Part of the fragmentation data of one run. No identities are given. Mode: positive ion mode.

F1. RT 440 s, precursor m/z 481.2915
Product m/z	Relative
355.2230	646
356.2274	185
357.2255	27
373.2357	37
481.2899	1000

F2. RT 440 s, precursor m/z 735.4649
Product m/z	Relative
184.0736	1000
185.0774	115
207.1006	101
221.1187	121
223.1328	96
303.1566	101
317.2026	99
333.2031	105
335.1472	82
335.2191	174
349.1566	90
373.2301	99
375.1763	87
389.2318	125
391.2397	93
423.2306	107
435.2397	87
445.2541	117
461.2581	77
463.2637	183
475.2674	97
476.2638	79
485.2883	170
487.2679	395
488.2672	212
501.2800	285
517.3516	108
557.3466	148
558.3509	87
575.3572	281
576.3544	82
589.3788	121
613.3744	140
647.3750	593
648.3821	220
735.4718	87

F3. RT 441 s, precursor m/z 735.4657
Product m/z	Relative
139.0380	58
184.0744	1000
207.1001	87
209.1161	56
211.0559	65
247.1312	83
263.1267	155
303.1558	108
317.2074	68
323.1438	94
333.2047	125
335.2152	145
391.2464	89
407.2369	128
421.2540	72
423.2355	170
424.2306	93
433.2526	105
435.2367	103
449.2507	71
461.2491	64
463.2667	81
475.2656	58
485.2831	91
487.2659	405
488.2642	109
501.2784	168
517.3527	125
557.3394	136
575.3537	260
576.3612	98
589.3720	60
613.3678	105
647.3755	293
648.3815	78
701.4512	79

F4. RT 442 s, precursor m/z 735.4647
Product m/z	Relative
139.0408	50
184.0740	1000
185.0780	80
207.1015	102
211.0598	63
241.1409	52
263.1220	95
277.1423	53
317.2051	54
333.1693	46
333.2042	60
335.1442	45
335.2179	78
391.2414	74
392.2406	46
405.2328	105
407.2373	163
421.2115	47
421.2625	44
423.2379	112
435.2294	45
447.2328	120
448.2445	50
449.2534	56
459.2594	44
461.2526	73
465.2422	55
487.2660	132
501.2887	56
517.3398	67
557.3457	85
573.3668	57
575.3556	186
591.5638	48
613.3660	48
647.3835	141

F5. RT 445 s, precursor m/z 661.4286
Product m/z	Relative
109.1018	85
149.0964	163
163.1123	163
193.1215	149
195.0986	130
207.0986	808
221.1138	255
233.1111	87
235.0892	167
235.1400	128
237.1094	121
247.0952	111
247.1320	223
251.0870	1000
252.0888	98
317.2094	766
318.2111	90
333.1999	661
334.2102	124
335.2160	97
337.2044	118
347.1806	325
389.2206	117
489.3108	87
495.2599	91
499.3338	262
500.3339	91
501.3123	718
502.3274	237
515.3356	351
527.3348	96
535.3300	99
573.3453	122
627.4199	244
628.4076	97
661.4368	411

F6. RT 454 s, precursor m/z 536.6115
Product m/z	Relative
109.1056	13
122.1032	8
131.0869	13
148.0694	6
149.1255	7
151.0774	7
159.1212	9
173.1211	8
177.1705	9
199.1062	8
203.1495	6
216.0723	9
217.0860	7
236.1448	9
244.1201	11
256.2717	6
275.1936	6
284.3339	53
285.3381	9
299.1917	6
329.0911	8
371.7961	7
373.2196	7
405.2179	7
449.2892	6
458.2270	9
520.5402	6
534.5932	22
536.6113	1000

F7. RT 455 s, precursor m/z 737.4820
Product m/z	Relative
181.0814	91
184.0739	1000
185.0794	145
207.1046	117
253.1020	122
263.1245	231
279.1226	89
322.1341	107
323.1417	101
335.1494	123
336.1462	93
349.1650	82
377.1925	86
389.2175	101
405.2328	83
423.2361	198
434.3089	119
435.2289	109
445.2511	190
446.2565	82
447.2326	252
448.2372	109
449.2558	84
461.2547	228
462.2483	103
519.2537	95
559.3488	93
573.3377	303
575.3933	83
577.3717	274
591.4047	102
607.3456	310
608.3576	132
649.3970	98
735.4731	140
737.4821	380

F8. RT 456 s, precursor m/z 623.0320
Product m/z	Relative
125.9938	43
269.9363	42
287.9469	44
289.9440	53
291.9395	65
329.9582	48
331.9530	102
333.9504	45
351.9593	79
353.9539	54
373.9627	43
393.9697	218
395.9672	51
413.9773	145
415.9724	172
455.9876	221
457.9814	62
475.9936	205
477.9891	434
478.9836	56
540.0063	1000
541.0088	121
558.0175	365
623.0315	884

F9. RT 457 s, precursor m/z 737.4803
Product m/z	Relative
184.0732	1000
185.0813	112
207.1001	206
211.0564	107
212.0583	77
263.1228	168
279.1253	79
323.1473	83
335.1483	191
377.1865	82
391.2103	143
421.2219	150
423.2459	171
433.2198	96
435.2373	210
445.2499	97
447.2380	824
448.2297	168
461.2509	196
463.2276	78
487.2716	94
519.2485	115
536.3592	83
547.3539	171
562.3389	101
573.3423	285
575.3865	82
577.3649	176
591.3918	81
605.3253	160
607.3456	397
608.3502	139
703.4575	85
735.4631	293
735.5378	110
737.4824	383

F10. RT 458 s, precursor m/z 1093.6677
Product m/z	Relative
161.1352	56
163.1135	113
251.1211	55
333.2001	84
349.1935	63
353.1603	59
377.1530	66
405.2215	66
435.2362	67
443.2386	56
475.2633	58
529.3088	67
531.3179	68
533.3045	55
571.3553	63
587.3446	58
603.3554	69
615.3446	73
627.3518	83
642.3678	58
666.6460	119
667.6356	120
668.6385	59
733.4523	66
753.4540	106
773.4452	57
843.5455	55
845.4562	84
933.5540	152
934.5583	125
947.5782	69
948.5796	63
1005.5767	83
1059.6649	61
1091.6699	62
1093.6742	1000

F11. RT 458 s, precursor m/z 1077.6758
Product m/z	Relative
147.1159	75
165.0944	69
181.0472	78
251.1311	80
279.1595	69
305.1350	113
333.2090	83
351.2104	101
373.2375	68
419.2285	70
431.2426	89
447.2343	73
461.2516	77
473.2554	67
489.2407	65
569.3455	95
571.3290	65
601.3655	65
615.3455	87
627.3497	109
657.3965	79
661.3459	69
687.4059	87
733.4688	72
741.4614	79
771.4710	102
783.4722	64
785.4748	74
829.4651	65
915.5588	73
917.5609	194
989.5906	78
990.6164	76
1027.6737	65
1075.6687	124
1077.6731	1000

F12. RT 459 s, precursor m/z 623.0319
Product m/z	Relative
287.9464	46
289.9434	97
290.9266	49
291.9348	47
329.9572	47
331.9526	159
349.9621	46
351.9594	85
353.9557	47
391.9742	42
393.9696	246
395.9671	53
413.9744	160
415.9724	156
455.9866	221
457.9822	73
475.9946	207
477.9886	401
478.9866	44
540.0058	1000
541.0065	135
558.0166	384
559.0166	47
623.0323	961

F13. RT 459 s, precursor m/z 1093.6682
Product m/z	Relative
333.2020	71
477.2449	49
503.2668	45
531.3266	42
571.3253	46
585.3353	60
589.3386	55
599.3524	41
601.3311	46
603.3510	89
615.3477	49
627.3502	58
643.3505	52
657.3647	40
667.6406	54
737.4630	48
739.4359	48
741.4516	42
753.4630	59
771.4725	49
773.4410	78
787.4703	71
899.5561	84
900.5530	45
931.5713	46
931.6041	63
933.5588	213
934.5650	130
947.5806	97
948.5775	47
1005.5707	119
1006.5809	69
1059.6716	59
1060.6488	45
1091.6603	51
1093.6641	1000

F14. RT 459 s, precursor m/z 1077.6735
Product m/z	Relative
323.1484	50
331.1898	59
333.2009	70
351.2139	61
407.2430	48
473.2522	68
477.2463	45
555.3269	45
573.3422	59
587.3653	51
599.3543	56
613.3492	49
645.3525	44
685.3873	49
715.4404	60
728.4393	47
733.4639	51
741.4565	44
753.4478	45
757.4500	77
771.4675	86
772.4676	70
787.4688	56
883.5446	65
899.5583	44
915.5858	72
917.5615	187
918.5659	106
919.5746	52
931.5716	60
932.5775	68
989.5806	104
990.5950	96
1043.6565	75
1075.6742	103
1077.6737	1000

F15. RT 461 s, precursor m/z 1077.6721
Product m/z	Relative
333.2030	45
587.3555	49
589.3418	29
603.3479	38
615.3413	35
627.3542	28
629.3599	29
645.3679	40
715.4465	32
717.4548	32
733.4537	29
739.4370	30
745.4470	30
755.4650	43
757.4594	40
771.4594	68
772.4590	30
785.4675	29
829.4681	40
881.5672	31
883.5568	48
897.5789	29
899.5598	48
915.5756	47
916.5715	28
917.5599	173
918.5638	90
931.5737	60
933.5614	67
934.5493	34
989.5851	104
990.5898	58
1043.6720	61
1044.6803	33
1075.6659	71
1077.6744	1000

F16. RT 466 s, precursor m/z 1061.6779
Product m/z	Relative
159.1177	95
195.1039	155
225.1595	91
335.2239	162
341.2146	107
436.2448	94
445.2537	122
450.2499	94
459.2224	100
461.2709	119
477.2435	93
569.3461	120
631.3370	107
645.3578	102
683.4388	97
699.4666	111
717.4614	93
739.4589	92
755.4659	153
759.4542	118
783.4495	125
814.4823	108
827.4920	122
865.5359	93
883.5217	167
891.5728	97
897.5521	93
899.5381	156
899.6150	92
901.5782	115
915.5977	98
918.5791	102
971.5862	129
973.5927	121
1059.6632	788
1061.6763	1000

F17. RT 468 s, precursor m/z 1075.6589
Product m/z	Relative
135.1189	189
149.0969	184
181.0498	201
275.2010	225
323.1450	149
349.2006	143
351.2122	156
405.2232	163
473.2387	146
491.2662	156
561.3440	140
571.3258	158
627.3425	141
629.3594	161
641.3690	161
655.3714	141
657.3646	190
715.4378	168
741.4603	144
753.4628	185
757.4429	211
769.4733	151
795.4555	140
825.5567	164
881.5330	147
905.5704	250
915.5392	164
917.5768	145
929.5617	241
930.5547	189
987.5881	174
989.5790	239
1041.6561	157
1043.6587	147
1073.6642	259
1075.6516	1000

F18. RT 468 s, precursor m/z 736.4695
Product m/z	Relative
138.0272	58
139.0377	104
183.0970	65
184.0732	1000
185.0754	76
195.0997	58
198.0526	44
211.0585	88
223.1278	131
247.1241	47
251.1273	132
267.1197	96
293.1362	43
303.1586	78
307.1464	60
311.1435	43
323.1483	90
335.2250	60
391.2422	65
411.2332	65
423.2404	59
424.2380	43
433.2538	53
434.2540	44
445.2562	78
463.2645	110
475.2644	265
476.2674	70
502.3636	95
513.2792	58
531.2938	72
545.3412	58
546.3492	46
563.3559	245
564.3668	53
647.3772	48

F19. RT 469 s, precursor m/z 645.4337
Product m/z	Relative
133.1058	96
159.0787	87
184.0737	86
191.1047	97
195.1031	184
207.0964	471
208.1055	127
220.1098	213
221.1137	252
233.1105	91
239.1422	92
248.1232	87
251.1274	91
267.1723	179
277.1041	928
278.1074	435
285.1486	223
285.1883	93
286.1447	86
301.2102	84
313.1798	1000
314.1813	224
317.2015	238
333.2048	234
335.1599	852
347.1790	293
367.2083	154
367.2439	97
368.2018	119
389.2326	88
407.1927	105
435.3225	89
507.2778	91
515.3113	117
519.2768	201
643.4111	89

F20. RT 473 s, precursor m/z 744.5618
Product m/z	Relative
107.0854	85
109.1032	105
121.1033	88
135.1153	94
145.0993	106
149.1363	114
183.1780	76
184.0740	1000
185.0716	66
219.2108	71
247.2401	97
254.2469	69
257.2223	155
265.2494	74
272.2588	514
273.2641	115
274.2557	243
275.2398	202
276.2367	65
278.2496	62
290.2492	82
292.2625	346
293.2113	70
293.2637	89
308.2936	73
336.2842	71
339.2870	79
341.3031	67
528.4818	104
546.4914	161
603.5317	171
603.5914	72
604.5391	86
605.4973	103
605.5483	408
606.5573	114

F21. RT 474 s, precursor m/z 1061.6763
Product m/z	Relative
109.0956	101
173.1427	96
265.1442	170
278.2232	153
317.2065	105
335.2210	203
401.2324	106
518.2911	100
529.2767	160
545.3415	102
557.3434	121
585.3273	104
629.3648	158
638.4194	195
699.4102	99
701.4542	113
717.4487	93
725.4694	100
734.4359	131
739.4672	125
745.4825	99
755.4559	104
763.4210	121
769.4744	93
785.4780	128
899.5800	131
901.5659	196
915.5936	128
917.5446	96
973.5760	168
974.6041	142
975.5875	225
1027.6769	131
1059.6536	167
1059.6985	129
1061.6735	1000

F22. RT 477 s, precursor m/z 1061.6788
Product m/z	Relative
195.0988	82
333.1999	130
389.2241	113
417.2274	87
431.2419	136
489.2523	93
503.2690	93
587.3505	132
589.3422	93
615.3869	81
629.3737	100
645.3620	107
671.3740	80
697.3932	85
697.4282	84
727.4393	87
741.4653	103
743.4732	80
755.4598	101
768.4761	99
771.4702	123
783.4683	147
801.4825	126
803.4814	80
813.4741	159
883.5538	83
899.5797	87
901.5761	196
902.5572	99
915.6091	125
917.5560	101
973.5793	159
974.5959	120
975.6073	94
1059.6593	241
1061.6755	1000

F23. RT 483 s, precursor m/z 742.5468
Product m/z	Relative
121.0714	114
121.1038	129
122.0651	119
126.0579	109
135.1148	115
137.0997	152
138.0939	1000
147.0842	116
156.1012	289
157.1043	207
184.0760	984
219.2145	146
245.2285	144
247.2013	138
254.2509	285
261.2281	113
262.2539	175
265.2523	159
266.2513	132
272.2529	336
273.2272	430
276.2655	131
278.2487	243
290.2468	782
291.2288	282
309.2542	125
314.2548	157
336.2914	160
392.3167	815
410.3212	221
544.4681	266
562.4869	253
566.5153	111
603.5311	479
604.5396	182
605.5431	744

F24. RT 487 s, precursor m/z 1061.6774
Product m/z	Relative
333.2036	141
335.2169	94
461.2517	87
531.3326	78
571.3604	68
599.3567	122
601.3587	73
603.3564	64
613.3712	65
615.3464	99
617.3627	70
629.3695	124
633.3602	72
683.4526	94
715.4446	92
729.4578	65
737.4639	64
745.4548	73
753.4526	64
755.4681	97
767.4684	67
801.4753	99
813.4882	129
843.5529	82
867.5485	65
887.5536	73
889.5589	146
901.5739	110
905.5680	79
939.5964	64
955.5976	70
973.5872	649
974.5907	399
975.5851	120
1059.6617	139
1061.6749	1000

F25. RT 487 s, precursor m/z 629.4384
Product m/z	Relative
195.1006	97
207.0996	248
221.1134	86
233.1131	97
235.1269	64
247.1285	367
248.1318	76
261.1444	284
262.1511	48
263.1239	159
305.1348	191
315.1905	49
317.2064	965
318.2124	258
321.2382	52
333.2025	147
335.2178	334
336.2201	89
355.0656	43
375.2102	106
389.2268	164
390.2274	44
403.2445	52
441.2545	41
499.3401	50
500.3424	68
501.3168	255
502.3243	78
513.3523	48
541.3487	1000
542.3559	403
543.3505	65
611.4313	126
612.4302	103
627.4192	45
629.4393	114

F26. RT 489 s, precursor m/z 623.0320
Product m/z	Relative
125.9927	46
269.9343	41
289.9440	55
290.9255	50
291.9378	54
329.9576	42
331.9545	136
351.9591	88
353.9544	61
373.9639	54
393.9697	228
413.9763	157
415.9717	172
455.9859	208
457.9819	65
475.9928	227
477.9890	398
478.9891	45
540.0061	1000
541.0087	117
558.0174	354
623.0317	874

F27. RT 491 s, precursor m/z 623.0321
Product m/z	Relative
125.9927	41
287.9482	46
289.9413	71
291.9404	46
331.9514	95
351.9589	58
353.9524	62
393.9707	200
413.9764	131
415.9720	144
455.9850	163
457.9831	61
475.9947	215
477.9878	376
478.9866	43
540.0056	1000
541.0105	116
558.0168	341
559.0168	42
623.0340	901

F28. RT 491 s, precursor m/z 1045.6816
Product m/z	Relative
263.1245	109
333.1999	135
335.2203	102
351.2116	111
419.2357	87
543.3243	82
571.3621	107
587.3604	133
603.3553	84
629.3610	116
643.3823	102
699.4392	83
701.4582	104
713.4630	81
717.4536	112
743.4672	103
755.4645	104
756.4778	115
793.4883	83
797.4818	167
811.5047	87
813.4774	89
825.5472	83
827.5663	125
867.5659	142
883.5892	90
885.5632	140
886.5655	86
887.5787	91
939.5922	125
957.5967	654
958.5991	391
959.5962	94
1027.6727	102
1043.6716	155
1045.6812	1000

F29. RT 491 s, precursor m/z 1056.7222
Product m/z	Relative
107.0878	396
109.1020	518
121.1032	637
125.0971	901
131.0889	546
133.1028	387
135.1194	583
137.0982	692
139.1138	414
149.1342	367
151.1122	529
155.1079	438
157.1003	364
159.1189	557
161.1347	426
173.1237	513
177.1283	599
193.1202	477
229.1423	607
241.1383	391
257.1906	358
259.2049	634
261.2222	534
277.2105	683
333.2019	399
573.3274	411
603.3455	584
641.3688	457
715.4452	355
733.4504	521
741.4582	707
755.4738	507
813.4745	517
887.5468	394
901.5710	663
973.5792	1000

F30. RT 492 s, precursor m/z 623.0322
Product m/z	Relative
269.9365	40
287.9483	45
289.9422	79
290.9285	45
291.9398	42
311.9488	45
331.9528	114
351.9595	99
353.9547	44
373.9622	48
393.9711	228
395.9635	47
413.9770	132
415.9714	145
455.9880	217
457.9814	69
475.9941	237
477.9890	385
540.0065	1000
541.0076	129
558.0167	303
623.0320	894

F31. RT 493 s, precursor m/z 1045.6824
Product m/z	Relative
333.2036	78
335.2175	77
557.3426	74
571.3574	71
573.3389	85
587.3546	67
589.3356	93
603.3511	85
629.3655	89
643.3831	80
683.4444	82
699.4402	86
715.4563	82
717.4633	77
739.4741	95
741.4552	147
755.4738	162
756.4764	74
773.4833	89
779.4726	81
797.4844	155
798.4863	72
811.4940	94
813.4825	110
867.5595	123
868.5654	67
883.5856	90
885.5714	192
886.5727	105
901.5720	77
957.5952	562
958.5958	319
959.6008	95
1027.6726	71
1043.6696	96
1045.6830	1000

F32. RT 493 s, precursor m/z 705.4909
Product m/z	Relative
184.0731	228
207.1007	184
211.0569	68
223.1313	140
239.1243	81
241.1464	78
251.1248	69
263.1231	170
264.1291	86
295.1492	89
303.1549	114
317.2125	82
319.2231	108
322.1527	82
335.1450	121
335.2210	136
391.2437	98
405.2256	99
423.2327	293
435.2328	205
461.2490	132
463.2653	179
475.2640	96
487.2639	1000
488.2693	266
489.2775	89
557.3424	367
558.3458	74
559.3533	70
575.3532	586
576.3586	171
577.3608	73
599.3940	85
617.4035	396
618.4088	220
687.4721	81

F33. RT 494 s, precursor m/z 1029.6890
Product m/z	Relative
167.1060	77
241.1419	95
335.2232	118
537.3132	104
587.3460	106
589.3597	79
629.3762	83
667.4434	81
685.4714	120
701.4581	92
711.4590	86
717.4516	88
741.4518	95
742.4484	78
744.4764	79
757.4935	107
771.4465	76
773.4801	78
797.4843	97
867.5344	106
867.5734	113
869.5698	197
870.5919	80
884.5969	78
885.5720	149
886.5943	110
939.5856	158
940.5950	83
941.6088	254
942.6086	113
943.6016	127
944.6123	76
995.6936	86
1011.6741	88
1027.6719	245
1029.6885	1000

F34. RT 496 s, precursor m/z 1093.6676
Product m/z	Relative
147.1181	151
173.1211	185
195.0620	191
227.1263	135
249.1080	222
251.1242	249
281.1320	152
291.1552	146
293.1337	136
324.1505	156
333.2064	188
377.2261	154
393.2204	185
405.2069	145
447.2377	190
477.2443	172
503.2690	193
519.2609	141
531.3311	250
577.3458	166
589.3488	193
597.3480	162
603.3565	184
619.3539	150
631.3531	283
687.3871	150
687.4529	141
703.4397	184
715.4327	137
729.4515	200
760.4651	147
771.4607	153
787.4592	222
806.4841	172
921.5546	234
1093.6693	1000

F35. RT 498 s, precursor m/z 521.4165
Product m/z	Relative
95.0481	42
97.0689	48
121.1018	60
122.0713	44
157.1094	39
184.0536	45
191.0648	36
203.1799	40
204.1743	47
225.1067	49
256.1233	43
267.0003	58
268.2988	49
269.3090	64
300.0596	45
313.2740	38
322.2782	49
351.2535	47
357.9348	45
463.5348	38
521.4156	1000

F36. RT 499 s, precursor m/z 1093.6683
Product m/z	Relative
249.1094	192
265.1408	218
333.2032	199
365.1523	145
365.2340	160
393.2234	260
405.2282	202
417.2274	170
431.2376	226
449.2503	188
477.2474	183
519.2564	214
559.3159	176
559.3607	149
561.3307	184
563.3204	144
577.3372	400
578.3337	214
587.3504	170
603.3466	171
619.3435	173
643.3622	168
645.3591	258
647.3685	148
649.3513	167
659.3828	151
661.3578	190
671.4493	167
715.4409	159
749.4380	176
750.4390	170
787.4727	171
805.4745	359
921.5563	501
922.5684	289
1093.6749	1000

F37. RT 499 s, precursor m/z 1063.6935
Product m/z	Relative
119.0873	66
405.2268	95
543.3344	66
545.3496	67
587.3531	112
589.3322	128
590.3412	67
603.3485	96
615.3525	78
617.3610	89
619.3519	63
629.3586	74
645.3751	63
683.4431	64
697.4611	66
701.4562	65
715.4402	100
729.4515	125
731.4734	64
743.4689	70
745.4431	70
755.4496	75
757.4753	64
843.5535	69
889.5721	185
890.5704	117
901.5661	67
901.6067	66
903.5862	170
904.5867	102
933.5577	161
934.5640	75
975.5942	94
1030.6893	64
1061.6731	294
1063.6962	1000

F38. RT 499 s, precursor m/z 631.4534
Product m/z	Relative
125.0984	53
131.0868	59
189.1255	44
191.1035	47
195.1040	53
205.1269	44
207.0993	578
208.1046	56
221.1145	58
233.1149	410
236.1293	43
247.1327	65
261.1422	63
262.1518	46
291.1182	153
305.1342	113
317.2085	786
318.2121	155
319.1548	117
319.2242	155
333.2061	61
335.2167	47
337.2380	64
347.1874	47
375.2114	148
389.2282	121
403.2386	50
431.2779	43
459.3130	43
501.3194	1000
502.3185	397
505.3446	54
515.3236	50
529.3494	42
613.4319	96
631.4530	241

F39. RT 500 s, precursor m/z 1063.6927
Product m/z	Relative
181.0502	72
265.1409	68
333.2003	71
335.2168	81
405.2232	73
433.2570	60
435.2371	60
477.2444	62
545.3409	58
559.3416	62
575.3470	61
587.3564	96
589.3302	82
603.3525	91
613.3680	59
617.3622	69
629.3646	67
699.4423	65
715.4398	95
717.4706	62
727.4734	65
729.4551	69
730.4554	68
731.4588	66
743.4713	119
889.5651	161
890.5753	107
901.5819	76
903.5851	179
904.5858	107
917.6039	89
933.5546	85
975.6205	100
1060.6973	58
1061.6747	262
1063.6986	1000

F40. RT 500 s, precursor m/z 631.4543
Product m/z	Relative
191.0988	43
195.0998	69
207.0989	501
233.1135	101
247.1299	81
261.1475	132
262.1496	77
263.1281	76
291.1205	60
303.1888	60
305.1352	324
317.2068	583
318.2113	147
319.2251	127
333.2001	156
337.2316	112
389.2351	129
390.2322	64
403.2394	40
489.3205	42
501.3198	1000
502.3202	333
503.3268	61
515.3304	47
613.4417	58
631.4545	210

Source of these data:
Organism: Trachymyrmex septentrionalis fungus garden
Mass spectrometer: maXis
Treatment: PBS control
Material: fungus garden
Time: day 2
Extract: dichloromethane:methanol 2:1
Title: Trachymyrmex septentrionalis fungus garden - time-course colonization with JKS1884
